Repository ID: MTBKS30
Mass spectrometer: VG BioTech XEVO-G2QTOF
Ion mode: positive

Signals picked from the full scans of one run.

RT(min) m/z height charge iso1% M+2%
5.07 249.150 5.3e2 1 28 -
5.07 231.047 4.9e2 - - -
5.08 737.328 1.2e3 1 51 -
5.08 424.295 7.3e2 - - -
5.08 177.053 6.9e2 - - -
5.08 405.281 1.0e3 1 13 -
5.08 625.291 6.0e2 - - -
5.08 549.216 5.3e2 - - -
5.08 438.202 5.0e2 - - -
5.09 567.230 1.2e3 1 45 -
5.09 599.216 1.1e3 - - -
5.09 442.305 5.7e2 - - -
5.09 201.167 5.8e2 - - -
5.09 739.360 5.2e2 - - -
5.09 221.193 7.6e2 - - -
5.09 753.324 1.6e3 - - -
5.09 599.205 6.0e2 - - -
5.10 754.346 5.2e2 - - -
5.10 249.151 5.5e2 - - -
5.10 574.283 6.4e2 - - -
5.10 606.272 6.1e2 - - -
5.10 203.179 1.2e3 - - -
5.10 195.138 7.6e2 - - -
5.11 158.961 8.1e2 - - -
5.11 665.402 5.1e2 - - -
5.11 135.116 5.8e2 - - -
5.11 158.002 5.4e2 - - -
5.11 737.330 6.7e2 - - -
5.11 219.174 8.1e2 - - -
5.12 567.222 6.3e2 - - -
5.12 111.020 8.7e2 - - -
5.12 753.320 6.1e2 1 45 -
5.12 359.186 5.8e2 - - -
5.12 606.274 5.5e2 - - -
5.13 405.277 7.2e2 - - -
5.13 231.051 4.9e2 - - -
5.14 753.332 7.0e2 - - -
5.14 203.182 6.3e2 - - -
5.14 405.280 7.6e2 - - -
5.14 442.301 1.0e3 - - -
5.15 255.210 9.9e2 1 29 -
5.15 723.360 7.1e2 1 30 48
5.15 783.376 5.6e2 - - -
5.15 425.314 5.4e2 - - -
5.15 518.319 5.7e2 - - -
5.15 187.096 5.6e2 - - -
5.15 421.272 1.5e3 - - -
5.15 425.301 1.3e3 - - -
5.15 501.323 8.7e2 1 25 -
5.15 821.340 6.0e2 - - -
5.15 705.346 1.7e3 - - -
5.15 800.419 7.2e2 1 43 18
5.15 177.055 5.5e2 - - -
5.16 687.334 7.8e2 - - -
5.16 467.232 7.8e2 - - -
5.16 765.366 6.4e2 - - -
5.16 691.372 6.3e2 1 47 -
5.16 405.274 8.4e2 - - -
5.16 365.142 5.5e2 - - -
5.17 783.367 5.4e2 - - -
5.17 565.206 5.2e2 - - -
5.17 517.315 1.1e3 - - -
5.17 723.352 6.5e2 - - -
5.18 1364.405 1.3e3 - - -
5.18 1024.528 9.2e2 - - -
5.18 1365.716 7.9e2 - - -
5.18 219.173 5.3e2 - - -
5.19 567.228 1.2e3 1 38 -
5.19 549.207 5.5e2 - - -
5.19 1365.046 1.6e3 - - -
5.19 1365.380 1.2e3 - - -
5.19 254.153 5.2e2 - - -
5.19 1364.030 1.0e3 - - -
5.19 1023.281 1.5e3 - - -
5.19 219.176 5.5e2 - - -
5.19 467.245 6.5e2 - - -
5.20 1364.050 9.1e2 3 192 -
5.20 549.213 6.1e2 - - -
5.20 585.234 1.6e3 - - -
5.23 449.232 6.0e2 - - -
5.23 464.248 7.5e2 - - -
5.23 485.177 5.7e2 - - -
5.23 1210.546 5.1e2 - - -
5.23 586.244 5.0e2 - - -
5.23 135.116 1.2e3 - - -
5.23 295.645 5.6e2 - - -
5.24 1023.772 5.7e2 - - -
5.24 1215.055 5.1e2 - - -
5.24 1197.563 5.0e2 - - -
5.24 1210.505 5.0e2 - - -
5.24 624.289 5.2e2 - - -
5.24 1111.545 1.4e3 - - -
5.24 286.641 5.3e2 - - -
5.24 123.080 1.7e3 - - -
5.24 1214.045 1.6e3 - - -
5.24 277.632 1.1e3 2 40 -
5.24 1105.333 5.5e2 - - -
5.24 1057.494 5.5e2 - - -
5.24 1105.098 1.2e3 - - -
5.24 612.292 8.3e2 - - -
5.24 487.268 1.5e3 - - -
5.24 646.246 7.3e2 - - -
5.24 107.085 5.8e2 - - -
5.25 911.929 1.2e3 2 115 -
5.25 284.173 8.1e2 - - -
5.25 1219.595 5.0e2 - - -
5.25 265.159 1.4e3 - - -
5.25 1105.350 7.9e2 - - -
5.25 302.183 1.5e3 - - -
5.25 286.637 5.7e2 1 21 -
5.25 1104.850 1.5e3 - - -
5.25 1092.503 7.9e2 - - -
5.25 278.131 6.1e2 - - -
5.26 425.199 1.2e3 1 15 -
5.26 1104.107 7.7e2 - - -
5.26 926.475 4.8e2 - - -
5.26 433.233 5.9e2 - - -
5.26 1092.543 5.3e2 - - -
5.26 235.170 4.9e2 - - -
5.26 451.247 1.5e3 - - -
5.26 1204.054 5.0e2 - - -
5.26 1115.541 7.3e2 - - -
5.26 1205.048 6.8e2 - - -
5.26 1104.831 1.2e3 - - -
5.27 467.236 7.0e2 1 43 -
5.27 612.304 6.0e2 - - -
5.27 488.268 5.0e2 - - -
5.27 1093.524 5.9e2 1 93 -
5.27 1212.043 8.7e2 2 150 -
5.27 1214.035 7.0e2 - - -
5.27 425.211 6.7e2 - - -
5.27 1204.553 7.3e2 1 58 -
5.28 1072.587 5.0e2 - - -
5.28 1072.336 8.2e2 - - -
5.28 1209.510 1.3e3 - - -
5.28 908.409 6.6e2 2 115 -
5.28 1192.514 6.5e2 1 37 -
5.28 391.157 5.0e2 - - -
5.28 487.254 1.1e3 - - -
5.28 1128.540 7.4e2 1 56 35
5.28 484.227 5.8e2 - - -
5.28 1072.084 7.7e2 - - -
5.28 235.168 7.2e2 - - -
5.28 550.328 6.4e2 - - -
5.28 467.227 1.4e3 - - -
5.28 485.254 1.0e3 - - -
5.28 572.266 5.3e2 - - -
5.28 1072.321 4.9e2 - - -
5.29 1209.495 9.1e2 - - -
5.29 344.151 6.4e2 - - -
5.29 1072.354 4.8e2 - - -
5.29 487.263 1.5e3 - - -
5.29 469.264 1.4e3 - - -
5.29 433.238 7.9e2 - - -
5.29 299.161 7.0e2 - - -
5.29 219.174 6.7e2 - - -
5.29 449.241 5.1e2 - - -
5.29 201.163 7.8e2 1 23 -
5.29 1106.497 7.0e2 - - -
5.29 1072.576 6.4e2 - - -
5.29 452.249 6.1e2 - - -
5.29 468.243 6.1e2 - - -
5.30 449.228 1.2e3 - - -
5.30 1122.497 6.6e2 - - -
5.30 1067.465 5.4e2 - - -
5.30 1185.430 5.3e2 1 56 -
5.30 568.230 7.1e2 - - -
5.30 549.217 5.9e2 1 22 -
5.30 795.355 1.6e3 - - -
5.30 610.301 8.3e2 - - -
5.30 317.180 5.3e2 - - -
5.30 1185.486 5.3e2 - - -
5.30 1185.460 8.2e2 1 56 -
5.30 568.224 6.2e2 - - -
5.31 299.165 1.2e3 - - -
5.31 445.316 6.1e2 - - -
5.31 1070.459 5.4e2 1 59 -
5.31 1069.473 1.3e3 1 68 25
5.31 1121.495 1.4e3 - - -
5.31 452.243 4.9e2 - - -
5.31 503.263 1.2e3 1 23 -
5.31 591.265 7.4e2 - - -
5.31 1067.460 9.6e2 - - -
5.31 1183.452 6.0e2 1 60 -
5.31 281.154 5.9e2 - - -
5.31 450.235 5.2e2 - - -
5.32 397.131 1.7e3 1 28 -
5.32 1204.474 6.4e2 - - -
5.32 1166.429 5.6e2 1 63 -
5.32 1085.467 1.3e3 - - -
5.32 1085.484 1.2e3 - - -
5.32 379.121 7.1e2 - - -
5.32 1106.479 6.2e2 - - -
5.32 1165.433 8.4e2 - - -
5.32 468.239 7.2e2 - - -
5.32 567.220 1.3e3 - - -
5.32 1087.491 8.8e2 - - -
5.32 1068.477 5.3e2 - - -
5.32 299.163 1.2e3 - - -
5.32 1086.479 6.9e2 - - -
5.32 503.270 5.2e2 - - -
5.33 1122.496 6.9e2 - - -
5.33 453.263 6.1e2 - - -
5.33 1187.481 6.3e2 1 64 -
5.33 284.169 5.4e2 - - -
5.33 139.075 1.2e3 - - -
5.33 397.139 8.9e2 - - -
5.33 1121.481 5.0e2 - - -
5.34 548.319 9.3e2 - - -
5.34 265.157 9.1e2 - - -
5.34 591.278 8.9e2 - - -
5.34 167.070 6.8e2 - - -
5.34 1071.485 5.1e2 - - -
5.34 453.255 4.9e2 - - -
5.34 1089.515 5.6e2 - - -
5.34 422.210 5.4e2 - - -
5.34 530.314 5.1e2 - - -
5.34 1105.463 7.6e2 - - -
5.34 471.272 1.7e3 - - -
5.34 185.081 1.6e3 - - -
5.35 284.175 8.1e2 - - -
5.35 705.343 7.0e2 - - -
5.35 435.254 6.6e2 - - -
5.35 591.270 6.2e2 1 38 -
5.35 551.239 5.8e2 - - -
5.35 1007.526 8.6e2 1 27 -
5.35 422.194 6.9e2 - - -
5.35 299.168 6.6e2 - - -
5.35 489.280 7.7e2 - - -
5.35 609.300 5.1e2 - - -
5.36 449.219 7.4e2 - - -
5.36 201.166 9.7e2 - - -
5.36 423.288 8.8e2 - - -
5.36 451.252 8.6e2 - - -
5.36 723.358 4.9e2 1 33 -
5.36 469.238 1.4e3 - - -
5.36 725.381 4.9e2 - - -
5.36 440.286 1.2e3 - - -
5.36 687.338 8.0e2 - - -
5.36 435.250 6.1e2 - - -
5.36 552.242 5.2e2 - - -
5.36 453.261 6.9e2 - - -
5.37 421.283 8.3e2 - - -
5.37 533.216 5.3e2 - - -
5.37 451.236 1.5e3 1 25 -
5.37 740.325 8.4e2 1 20 -
5.37 342.152 7.3e2 - - -
5.37 219.175 8.4e2 - - -
5.37 147.116 5.1e2 - - -
5.37 487.253 1.3e3 - - -
5.37 441.292 1.1e3 - - -
5.37 468.231 6.7e2 - - -
5.37 470.256 5.6e2 - - -
5.38 551.238 1.7e3 - - -
5.38 201.163 1.1e3 - - -
5.38 487.269 8.2e2 - - -
5.38 111.020 6.1e2 - - -
5.38 127.038 5.0e2 - - -
5.38 469.236 1.6e3 - - -
5.38 740.335 9.0e2 - - -
5.38 720.323 8.7e2 - - -
5.38 1318.503 4.9e2 1 113 -
5.38 432.218 6.0e2 - - -
5.39 1104.512 6.6e2 - - -
5.39 1122.530 7.9e2 - - -
5.39 1319.177 5.0e2 - - -
5.39 567.219 7.7e2 - - -
5.39 550.206 6.6e2 - - -
5.39 586.229 5.9e2 - - -
5.39 1067.461 1.4e3 - - -
5.39 1318.837 6.5e2 - - -
5.39 1166.463 4.8e2 - - -
5.39 1105.512 5.5e2 1 38 -
5.40 1205.466 7.3e2 - - -
5.40 1005.511 5.2e2 - - -
5.40 432.223 8.3e2 - - -
5.40 1069.471 6.6e2 - - -
5.40 503.212 5.8e2 - - -
5.40 171.093 5.0e2 - - -
5.40 529.189 1.6e3 - - -
5.40 1165.466 8.5e2 - - -
5.40 1147.415 6.9e2 1 63 -
5.40 235.170 1.2e3 - - -
5.40 1205.449 8.1e2 - - -
5.40 1067.439 6.4e2 - - -
5.40 1201.944 5.0e2 - - -
5.40 1049.454 1.5e3 1 56 -
5.40 1313.575 1.2e3 1 82 33
5.40 413.212 8.6e2 - - -
5.40 1233.608 8.0e2 - - -
5.40 1314.557 5.6e2 1 72 -
5.41 1166.425 1.2e3 - - -
5.41 738.350 9.4e2 - - -
5.41 1120.545 9.3e2 - - -
5.41 1185.428 6.6e2 - - -
5.41 530.185 6.2e2 - - -
5.41 484.225 5.2e2 - - -
5.41 671.338 7.4e2 - - -
5.41 413.204 5.7e2 - - -
5.41 406.275 4.8e2 - - -
5.41 784.414 1.2e3 - - -
5.41 1252.645 7.6e2 1 80 -
5.41 1041.521 6.3e2 - - -
5.41 1024.534 5.3e2 - - -
5.41 1205.461 1.3e3 - - -
5.41 1233.628 7.0e2 1 91 47
5.41 1050.475 6.7e2 - - -
5.41 1272.628 5.1e2 - - -
5.41 1167.421 8.9e2 - - -
5.41 1006.519 6.4e2 - - -
5.41 1192.442 5.0e2 - - -
5.42 529.185 1.3e3 - - -
5.42 425.298 1.1e3 - - -
5.42 1120.558 1.0e3 - - -
5.42 785.421 5.9e2 - - -
5.42 567.201 4.9e2 - - -
5.42 255.210 1.6e3 - - -
5.42 1352.590 1.3e3 - - -
5.42 549.214 9.8e2 - - -
5.42 770.393 9.0e2 - - -
5.42 203.181 5.7e2 - - -
5.42 1129.402 5.1e2 - - -
5.42 738.320 7.8e2 - - -
5.42 469.260 6.6e2 - - -
5.42 1041.561 5.8e2 1 83 -
5.42 273.221 5.7e2 - - -
5.42 483.299 5.7e2 - - -
5.42 187.093 5.5e2 - - -
5.42 1331.580 1.2e3 1 58 -
5.42 459.308 9.6e2 - - -
5.42 1101.535 8.0e2 - - -
5.42 1050.460 5.7e2 - - -
5.42 1119.552 1.4e3 - - -
5.42 1252.635 1.3e3 - - -
5.42 171.095 8.6e2 - - -
5.42 1192.955 6.6e2 1 55 -
5.42 251.177 6.5e2 - - -
5.42 273.225 5.8e2 - - -
5.42 1083.551 5.5e2 - - -
5.43 750.388 1.2e3 1 35 -
5.43 231.050 7.7e2 - - -
5.43 483.314 6.1e2 - - -
5.43 256.214 5.5e2 - - -
5.43 1124.491 5.5e2 - - -
5.43 671.345 9.8e2 - - -
5.43 1165.401 9.5e2 - - -
5.43 1024.524 8.2e2 1 34 -
5.43 253.195 6.9e2 - - -
5.43 1102.551 5.7e2 - - -
5.43 1353.590 4.8e2 - - -
5.43 487.261 1.2e3 1 18 -
5.43 1067.484 1.1e3 - - -
5.43 1192.461 6.6e2 - - -
5.43 1152.462 5.0e2 - - -
5.43 1005.509 1.0e3 - - -
5.43 1042.544 7.0e2 - - -
5.43 805.342 5.4e2 - - -
5.43 1453.591 6.7e2 - - -
5.43 432.230 5.7e2 - - -
5.43 1233.618 5.6e2 - - -
5.44 483.209 6.2e2 - - -
5.44 451.234 5.3e2 - - -
5.44 1251.621 1.2e3 - - -
5.44 529.191 1.1e3 - - -
5.44 483.311 8.6e2 - - -
5.44 1335.612 5.8e2 - - -
5.44 1023.512 9.0e2 - - -
5.44 425.296 8.7e2 - - -
5.44 1371.636 8.3e2 - - -
5.44 549.196 7.3e2 - - -
5.44 690.370 6.9e2 - - -
5.44 1088.480 5.6e2 - - -
5.44 1185.440 1.3e3 - - -
5.44 1271.625 8.4e2 - - -
5.44 1252.614 7.7e2 - - -
5.44 1083.526 5.1e2 - - -
5.45 1271.667 1.0e3 - - -
5.45 1192.440 8.7e2 - - -
5.45 1186.462 8.0e2 - - -
5.45 1185.476 8.0e2 - - -
5.45 1152.984 7.6e2 - - -
5.45 1202.959 7.4e2 - - -
5.45 1069.458 6.1e2 - - -
5.45 109.064 5.7e2 - - -
5.45 1452.583 4.8e2 - - -
5.45 1251.640 7.9e2 - - -
5.45 1462.580 6.7e2 - - -
5.45 126.099 1.0e3 - - -
5.45 1023.550 9.8e2 - - -
5.45 151.075 9.7e2 - - -
5.45 1071.502 7.9e2 - - -
5.45 749.388 7.7e2 - - -
5.45 1371.605 7.3e2 - - -
5.45 1120.566 6.5e2 - - -
5.45 283.170 6.2e2 - - -
5.45 534.229 5.0e2 - - -
5.45 1041.549 1.2e3 - - -
5.45 586.224 1.1e3 - - -
5.45 1024.522 8.2e2 - - -
5.45 567.204 6.6e2 - - -
